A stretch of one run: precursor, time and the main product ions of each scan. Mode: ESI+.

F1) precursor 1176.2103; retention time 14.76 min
Mass | RelativeIntensity
149.057 | 46
149.989 | 24
167.003 | 20
221.073 | 100
225.056 | 31
239.073 | 32
285.048 | 16
299.014 | 30
344.937 | 25
400.935 | 20
401.965 | 16
418.873 | 22
460.918 | 38
461.997 | 22
475.021 | 16
535.076 | 41
535.895 | 52
594.849 | 29
595.915 | 27
609.085 | 22
609.902 | 25
669.004 | 56
669.953 | 61
729.922 | 35
744.021 | 65
788.986 | 40
789.923 | 81
803.991 | 42
863.922 | 53
877.094 | 17
878.042 | 51
892.057 | 18
952.014 | 42
965.983 | 58
1040.079 | 23
1054.174 | 42

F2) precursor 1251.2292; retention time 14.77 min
Mass | RelativeIntensity
148.998 | 69
221.101 | 100
222.174 | 25
224.991 | 39
239.113 | 38
240.279 | 15
298.945 | 28
460.871 | 19
461.835 | 20
475.970 | 16
534.880 | 36
537.000 | 16
594.924 | 20
595.975 | 15
597.008 | 22
668.973 | 22
670.988 | 24
729.935 | 16
731.028 | 27
745.019 | 44
776.862 | 19
790.012 | 17
790.809 | 33
803.862 | 23
818.055 | 16
832.932 | 20
863.051 | 22
863.914 | 30
864.690 | 17
878.961 | 34
951.035 | 16
952.966 | 67
966.987 | 34
1040.153 | 20
1041.026 | 46
1129.062 | 23

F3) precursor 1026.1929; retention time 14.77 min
Mass | RelativeIntensity
148.918 | 64
167.087 | 31
221.022 | 100
224.967 | 11
239.213 | 7
280.960 | 14
298.845 | 17
401.058 | 10
415.201 | 7
418.927 | 16
429.206 | 6
460.903 | 49
461.688 | 7
474.916 | 18
488.919 | 14
534.868 | 35
535.292 | 12
549.150 | 13
594.948 | 66
609.010 | 36
612.887 | 14
654.920 | 56
669.012 | 17
669.798 | 7
683.100 | 47
728.964 | 92
742.959 | 60
817.074 | 87
818.044 | 18
831.101 | 31
835.258 | 7
849.392 | 7
905.109 | 90
919.131 | 14
922.822 | 8
993.056 | 15

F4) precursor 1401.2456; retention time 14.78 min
Mass | RelativeIntensity
149.033 | 36
221.180 | 100
222.895 | 19
224.958 | 26
298.987 | 19
344.797 | 21
357.004 | 17
400.946 | 25
460.984 | 18
474.865 | 24
534.951 | 24
535.735 | 48
537.033 | 35
656.768 | 20
670.939 | 19
730.773 | 22
790.964 | 40
818.082 | 20
911.013 | 20
922.752 | 30
923.918 | 58
924.838 | 94
939.285 | 27
953.130 | 19
967.010 | 23
998.937 | 60
1012.739 | 37
1013.052 | 34
1027.057 | 26
1086.036 | 25
1087.030 | 25
1099.161 | 36
1101.064 | 65
1115.067 | 17
1175.125 | 25
1189.283 | 18

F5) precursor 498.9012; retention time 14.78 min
Mass | RelativeIntensity
91.020 | 16
105.123 | 2
131.045 | 3
158.904 | 39
226.915 | 100
295.029 | 17
362.818 | 10

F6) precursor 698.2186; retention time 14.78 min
Mass | RelativeIntensity
91.113 | 7
148.917 | 16
167.017 | 6
221.129 | 18
222.994 | 6
224.853 | 7
225.207 | 19
235.054 | 26
239.051 | 18
253.254 | 13
281.070 | 6
285.060 | 11
295.051 | 11
299.094 | 26
313.317 | 21
340.974 | 40
355.049 | 83
357.904 | 7
359.029 | 89
360.229 | 6
368.917 | 45
369.233 | 24
372.994 | 47
373.455 | 7
375.882 | 6
401.122 | 6
420.394 | 7
429.059 | 100
432.981 | 12
442.894 | 7
443.228 | 84
443.761 | 15
459.167 | 5
474.900 | 10
503.012 | 12
562.811 | 8

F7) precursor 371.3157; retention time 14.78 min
Mass | RelativeIntensity
71.060 | 10
91.018 | 4
101.101 | 17
111.029 | 61
129.041 | 100
132.938 | 3
147.037 | 78
259.041 | 4
268.207 | 5
284.983 | 3
353.163 | 2
353.876 | 2
354.989 | 9

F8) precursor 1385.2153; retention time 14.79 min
Mass | RelativeIntensity
149.038 | 33
221.054 | 43
222.099 | 13
224.984 | 11
298.996 | 11
460.946 | 19
534.950 | 28
535.939 | 18
537.011 | 18
594.963 | 21
595.863 | 11
596.831 | 14
610.078 | 12
668.940 | 18
670.924 | 20
730.929 | 12
789.929 | 12
790.891 | 18
863.948 | 15
864.917 | 22
878.981 | 16
910.911 | 23
922.868 | 14
923.934 | 24
924.953 | 62
939.007 | 12
996.974 | 17
997.935 | 25
998.954 | 59
1012.986 | 35
1086.052 | 26
1086.988 | 59
1101.087 | 24
1174.011 | 16
1175.074 | 100
1263.139 | 23

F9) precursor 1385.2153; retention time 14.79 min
Mass | RelativeIntensity
1101.042 | 3
1173.132 | 2
1174.081 | 5
1175.055 | 31
1189.159 | 7
1261.172 | 4
1262.187 | 14
1263.160 | 100
1264.388 | 2
1278.051 | 3
1279.129 | 20
1351.117 | 3

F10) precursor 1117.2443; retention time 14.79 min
Mass | RelativeIntensity
149.008 | 9
221.025 | 20
223.128 | 10
224.979 | 18
238.870 | 10
281.978 | 8
284.967 | 25
286.073 | 18
298.866 | 20
299.243 | 25
301.033 | 12
341.112 | 29
344.896 | 12
355.070 | 100
355.969 | 46
356.988 | 20
358.895 | 36
371.000 | 25
371.369 | 11
372.211 | 11
414.984 | 13
429.025 | 23
429.980 | 19
430.982 | 16
445.941 | 9
447.050 | 8
461.807 | 10
476.029 | 9
489.041 | 8
490.100 | 10
535.069 | 12
536.014 | 10
537.034 | 11
565.080 | 11
611.089 | 11
833.083 | 9

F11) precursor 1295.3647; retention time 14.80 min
Mass | RelativeIntensity
149.084 | 12
221.095 | 11
223.031 | 9
225.072 | 10
268.922 | 7
281.027 | 24
282.064 | 9
282.976 | 7
285.052 | 43
286.047 | 12
286.874 | 6
297.079 | 4
298.359 | 4
299.031 | 29
299.956 | 10
301.187 | 4
341.024 | 22
341.971 | 9
343.049 | 10
344.963 | 5
355.065 | 100
356.079 | 43
357.016 | 37
358.965 | 44
359.999 | 19
360.926 | 14
371.084 | 24
372.078 | 11
373.094 | 15
415.042 | 8
429.123 | 35
430.092 | 20
431.032 | 12
445.202 | 12
446.157 | 6
503.147 | 8

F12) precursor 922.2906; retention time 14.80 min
Mass | RelativeIntensity
148.968 | 32
167.028 | 13
221.161 | 100
225.062 | 39
226.934 | 6
239.030 | 30
242.866 | 10
281.150 | 14
284.910 | 7
295.010 | 11
298.940 | 7
355.039 | 48
355.373 | 6
359.059 | 11
378.826 | 6
398.832 | 5
414.903 | 9
419.066 | 9
429.018 | 7
446.721 | 5
460.835 | 17
461.361 | 6
475.084 | 16
488.979 | 13
534.999 | 16
535.629 | 5
549.160 | 35
562.992 | 23
622.781 | 12
637.107 | 20
651.161 | 11
711.223 | 20
725.090 | 15
725.525 | 7
741.828 | 6
799.372 | 8

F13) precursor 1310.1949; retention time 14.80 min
Mass | RelativeIntensity
148.981 | 44
221.084 | 45
239.112 | 18
280.900 | 42
298.984 | 30
401.955 | 20
460.953 | 82
461.964 | 60
476.185 | 23
535.013 | 19
594.855 | 25
612.481 | 19
686.879 | 24
730.266 | 41
743.124 | 20
744.028 | 43
818.042 | 22
864.072 | 37
877.521 | 43
878.062 | 39
923.052 | 26
923.816 | 70
924.127 | 30
937.750 | 25
938.066 | 24
1011.912 | 100
1024.871 | 27
1025.887 | 49
1086.057 | 35
1099.025 | 23
1099.905 | 47
1100.206 | 74
1100.648 | 21
1113.994 | 86
1173.992 | 21
1188.022 | 50

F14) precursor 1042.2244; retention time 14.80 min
Mass | RelativeIntensity
149.007 | 76
221.051 | 62
225.042 | 74
226.905 | 78
238.927 | 21
298.975 | 22
340.996 | 28
344.919 | 30
354.982 | 41
356.107 | 34
359.000 | 36
363.170 | 20
371.123 | 27
414.928 | 33
415.939 | 22
429.296 | 24
430.963 | 21
475.203 | 31
534.982 | 38
535.982 | 46
609.061 | 52
610.323 | 22
634.800 | 22
655.930 | 43
668.910 | 72
669.928 | 21
683.885 | 28
697.968 | 20
743.331 | 30
743.944 | 100
745.335 | 28
757.970 | 21
831.086 | 27
832.124 | 39
919.854 | 42
920.175 | 25

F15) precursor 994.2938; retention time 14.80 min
Mass | RelativeIntensity
147.067 | 13
149.067 | 17
227.110 | 18
243.078 | 10
268.997 | 18
278.925 | 11
280.917 | 10
282.077 | 11
284.996 | 18
286.099 | 36
292.955 | 16
293.264 | 41
295.158 | 35
296.938 | 19
298.135 | 11
299.114 | 41
340.997 | 21
354.957 | 91
355.986 | 100
359.084 | 33
367.183 | 64
368.056 | 25
371.034 | 73
371.415 | 10
372.047 | 30
427.405 | 11
429.039 | 45
430.062 | 12
430.522 | 24
441.044 | 16
488.919 | 11
501.121 | 16
598.997 | 17
608.347 | 13
651.996 | 21
959.890 | 15

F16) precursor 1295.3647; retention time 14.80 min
Mass | RelativeIntensity
167.055 | 2
221.084 | 5
223.064 | 5
225.043 | 3
239.095 | 10
240.095 | 2
281.051 | 5
282.052 | 2
285.010 | 5
295.103 | 3
297.082 | 5
298.083 | 2
299.062 | 31
300.062 | 8
301.059 | 6
341.018 | 4
355.070 | 100
356.071 | 33
357.068 | 23
359.028 | 24
360.028 | 10
361.027 | 7
371.101 | 56
372.102 | 18
373.099 | 14
415.036 | 6
417.035 | 2
429.088 | 56
430.089 | 26
431.087 | 22
445.120 | 21
446.120 | 11
447.118 | 8
503.107 | 9
504.108 | 6
505.106 | 6

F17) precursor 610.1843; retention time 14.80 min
Mass | RelativeIntensity
149.042 | 3
166.964 | 3
221.053 | 18
239.027 | 6
281.094 | 7
284.976 | 11
298.942 | 9
343.325 | 3
355.049 | 100
355.835 | 6
371.160 | 3
372.967 | 6
400.882 | 4
415.087 | 7
489.056 | 4
575.538 | 3
577.118 | 3
593.357 | 2

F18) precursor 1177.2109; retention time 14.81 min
Mass | RelativeIntensity
149.048 | 61
221.117 | 92
225.008 | 51
239.078 | 42
299.150 | 36
400.913 | 25
460.804 | 57
461.983 | 24
534.885 | 46
536.014 | 35
536.942 | 44
594.874 | 20
597.014 | 29
608.963 | 47
668.951 | 23
669.979 | 29
670.866 | 51
716.867 | 33
728.925 | 30
729.979 | 24
731.089 | 27
743.941 | 35
744.953 | 38
788.923 | 43
789.886 | 36
790.925 | 100
803.053 | 23
803.911 | 27
804.950 | 32
863.923 | 23
864.882 | 38
877.023 | 22
879.067 | 75
952.966 | 23
967.100 | 93
1055.199 | 25

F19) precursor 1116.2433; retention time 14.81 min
Mass | RelativeIntensity
220.954 | 16
226.039 | 10
280.914 | 26
281.220 | 17
284.975 | 47
299.036 | 11
300.120 | 16
355.052 | 100
355.865 | 19
356.205 | 24
358.017 | 13
358.958 | 34
360.008 | 9
371.153 | 25
372.023 | 12
372.331 | 10
373.000 | 11
400.979 | 14
402.258 | 11
416.295 | 9
429.151 | 18
430.749 | 9
444.925 | 9
446.138 | 13
447.114 | 10
461.031 | 20
462.099 | 11
475.020 | 15
489.014 | 9
490.083 | 18
594.790 | 18
595.998 | 9
744.000 | 10
891.082 | 9
906.102 | 15
920.116 | 19

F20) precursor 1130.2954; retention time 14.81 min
Mass | RelativeIntensity
149.039 | 12
211.101 | 5
221.855 | 5
223.067 | 22
225.086 | 6
225.930 | 6
281.140 | 5
281.989 | 6
284.912 | 39
286.062 | 17
295.047 | 6
299.076 | 18
341.338 | 16
355.074 | 100
356.029 | 63
356.995 | 7
358.366 | 14
358.909 | 36
359.290 | 4
359.995 | 53
361.085 | 6
371.120 | 40
372.015 | 10
414.998 | 8
416.174 | 6
429.035 | 30
430.123 | 10
431.005 | 5
437.377 | 5
445.097 | 11
446.192 | 5
535.051 | 6
535.960 | 8
624.103 | 7
676.086 | 7
785.482 | 6

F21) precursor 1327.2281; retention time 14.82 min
Mass | RelativeIntensity
148.983 | 32
221.093 | 43
221.789 | 18
222.931 | 16
224.878 | 18
239.138 | 22
284.967 | 25
298.936 | 18
355.131 | 24
460.893 | 38
462.933 | 18
535.968 | 22
536.835 | 18
595.001 | 18
596.002 | 22
596.957 | 32
671.001 | 30
730.900 | 53
789.992 | 21
817.812 | 16
849.851 | 28
850.870 | 77
864.904 | 34
878.332 | 23
879.031 | 19
923.949 | 18
924.847 | 100
939.106 | 66
966.947 | 17
967.654 | 19
1012.010 | 26
1012.973 | 53
1027.329 | 17
1029.025 | 24
1101.042 | 78
1114.965 | 24

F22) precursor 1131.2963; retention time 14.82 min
Mass | RelativeIntensity
148.931 | 23
220.956 | 8
221.941 | 9
223.157 | 8
238.993 | 8
281.059 | 12
283.070 | 6
284.933 | 18
285.920 | 21
287.113 | 12
299.118 | 25
341.053 | 16
343.007 | 18
355.128 | 100
355.870 | 15
356.179 | 13
357.059 | 39
358.752 | 19
359.934 | 10
360.314 | 9
371.134 | 22
371.831 | 6
372.236 | 14
373.108 | 7
414.935 | 19
417.105 | 11
428.902 | 30
430.021 | 24
431.313 | 7
446.169 | 15
447.163 | 14
535.099 | 9
622.883 | 8
669.204 | 7
711.811 | 7
836.749 | 7

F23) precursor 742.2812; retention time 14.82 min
Mass | RelativeIntensity
91.005 | 3
149.031 | 9
166.934 | 4
191.100 | 2
221.143 | 89
223.059 | 24
225.009 | 8
239.021 | 41
281.060 | 19
285.011 | 33
295.084 | 6
296.939 | 8
298.351 | 8
299.015 | 37
313.076 | 3
340.877 | 7
344.904 | 3
354.759 | 9
355.062 | 100
358.345 | 4
359.043 | 31
369.114 | 12
370.972 | 54
371.322 | 47
373.117 | 5
414.791 | 3
429.149 | 27
429.989 | 5
443.062 | 3
444.963 | 13
445.330 | 12
470.169 | 4
518.978 | 3
525.583 | 3
605.858 | 3
629.473 | 3

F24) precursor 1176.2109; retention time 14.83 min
Mass | RelativeIntensity
149.089 | 51
221.147 | 71
239.089 | 14
299.030 | 21
400.928 | 21
401.857 | 17
460.962 | 50
461.973 | 29
534.974 | 53
535.952 | 32
594.998 | 16
595.837 | 14
609.003 | 20
654.830 | 13
669.002 | 32
669.977 | 35
716.026 | 15
730.019 | 24
742.971 | 17
744.003 | 38
788.957 | 35
789.976 | 93
802.885 | 25
804.022 | 38
817.974 | 21
862.889 | 15
863.931 | 41
876.989 | 16
877.967 | 69
891.065 | 16
892.010 | 36
951.989 | 22
964.985 | 15
966.074 | 100
1040.116 | 18
1054.108 | 39

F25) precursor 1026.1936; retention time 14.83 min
Mass | RelativeIntensity
149.019 | 52
167.033 | 24
221.130 | 85
222.051 | 6
224.977 | 19
239.044 | 29
280.970 | 8
284.975 | 7
298.697 | 6
299.047 | 15
340.955 | 5
344.945 | 14
355.076 | 19
359.086 | 12
401.080 | 24
415.027 | 15
418.338 | 5
419.048 | 22
460.904 | 42
475.040 | 30
535.030 | 46
548.914 | 10
594.981 | 58
596.068 | 5
608.972 | 34
612.995 | 12
654.914 | 27
668.987 | 27
683.093 | 24
728.915 | 100
742.958 | 76
817.076 | 77
818.012 | 10
831.047 | 17
835.011 | 5
905.177 | 44

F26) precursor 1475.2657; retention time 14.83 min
Mass | RelativeIntensity
149.015 | 61
221.122 | 68
222.019 | 16
281.165 | 14
299.015 | 26
341.011 | 20
419.480 | 18
461.824 | 45
475.257 | 15
534.932 | 38
597.033 | 15
671.047 | 17
685.180 | 15
729.736 | 17
745.051 | 16
788.877 | 24
790.017 | 18
804.025 | 26
864.985 | 14
890.978 | 14
922.797 | 19
923.882 | 33
924.736 | 21
952.965 | 21
966.968 | 17
998.020 | 25
999.059 | 49
1010.942 | 25
1011.924 | 23
1087.002 | 100
1099.930 | 15
1160.929 | 20
1174.956 | 72
1189.290 | 16
1248.940 | 35
1263.235 | 16

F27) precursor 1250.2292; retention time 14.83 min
Mass | RelativeIntensity
148.919 | 49
167.073 | 20
221.138 | 89
225.095 | 24
239.054 | 49
239.976 | 28
300.118 | 26
356.026 | 23
419.970 | 21
460.716 | 31
462.016 | 42
474.851 | 38
475.900 | 24
535.946 | 45
536.493 | 28
594.842 | 56
609.105 | 25
609.814 | 41
655.904 | 29
669.907 | 34
729.918 | 90
744.030 | 62
789.007 | 37
789.918 | 56
862.982 | 75
863.802 | 43
877.032 | 71
877.968 | 47
891.993 | 32
937.931 | 31
951.977 | 100
952.411 | 37
965.920 | 44
966.336 | 21
1040.289 | 38
1128.086 | 44

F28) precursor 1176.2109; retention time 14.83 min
Mass | RelativeIntensity
149.044 | 59
167.055 | 81
168.054 | 8
221.084 | 28
225.042 | 35
239.094 | 64
240.097 | 12
285.009 | 22
299.061 | 34
300.063 | 11
344.976 | 32
345.975 | 11
359.029 | 15
360.030 | 8
400.984 | 16
418.995 | 43
419.995 | 23
460.951 | 53
461.951 | 46
478.960 | 21
479.961 | 12
534.969 | 40
535.970 | 37
594.935 | 27
595.937 | 26
654.905 | 10
655.904 | 9
668.954 | 21
669.954 | 35
714.870 | 12
715.867 | 23
728.918 | 9
729.921 | 16
775.836 | 14
788.886 | 46
789.887 | 100

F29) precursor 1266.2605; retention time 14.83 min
Mass | RelativeIntensity
149.092 | 59
221.069 | 98
225.033 | 94
239.042 | 43
299.046 | 38
300.004 | 31
344.831 | 39
400.975 | 38
401.965 | 37
460.980 | 35
461.787 | 38
490.838 | 27
534.992 | 56
535.827 | 38
595.120 | 54
595.956 | 31
609.221 | 23
610.101 | 48
622.896 | 21
668.966 | 76
669.983 | 65
683.384 | 24
744.002 | 28
788.907 | 96
789.883 | 82
802.770 | 37
804.074 | 27
863.905 | 36
876.989 | 69
877.906 | 22
951.884 | 94
965.095 | 22
966.051 | 100
1039.994 | 39
1054.248 | 26
1068.147 | 25

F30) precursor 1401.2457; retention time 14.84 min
Mass | RelativeIntensity
149.010 | 75
221.117 | 74
221.923 | 48
225.134 | 29
340.906 | 29
355.145 | 27
460.861 | 38
534.842 | 27
535.870 | 46
594.946 | 31
595.871 | 37
596.864 | 29
668.971 | 62
669.731 | 33
670.943 | 31
743.863 | 29
848.822 | 63
849.848 | 27
850.987 | 38
879.051 | 30
923.013 | 31
923.935 | 67
924.900 | 99
939.127 | 46
953.220 | 28
1011.080 | 29
1012.858 | 53
1013.203 | 63
1025.988 | 29
1027.031 | 28
1086.994 | 48
1100.107 | 43
1101.075 | 100
1115.152 | 38
1175.144 | 38
1189.163 | 57

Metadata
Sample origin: Komagataella phaffii
Acquired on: Orbitrap ID-X
Study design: Lipidomics of the yeast Komagataella phaffii by reverse-phase LC-MS/MS and MSn on an Orbitrap ID-X. The data set serves lipid annotation using MS3 fragmentation; no experimental groups are compared.
Material: yeast cells
Method: reverse phase, positive mode, MSn (MS3) on Orbitrap ID-X
Title: Komagataella phaffii lipids RP IDX
Keywords: yeast, RP, lipids
Accession: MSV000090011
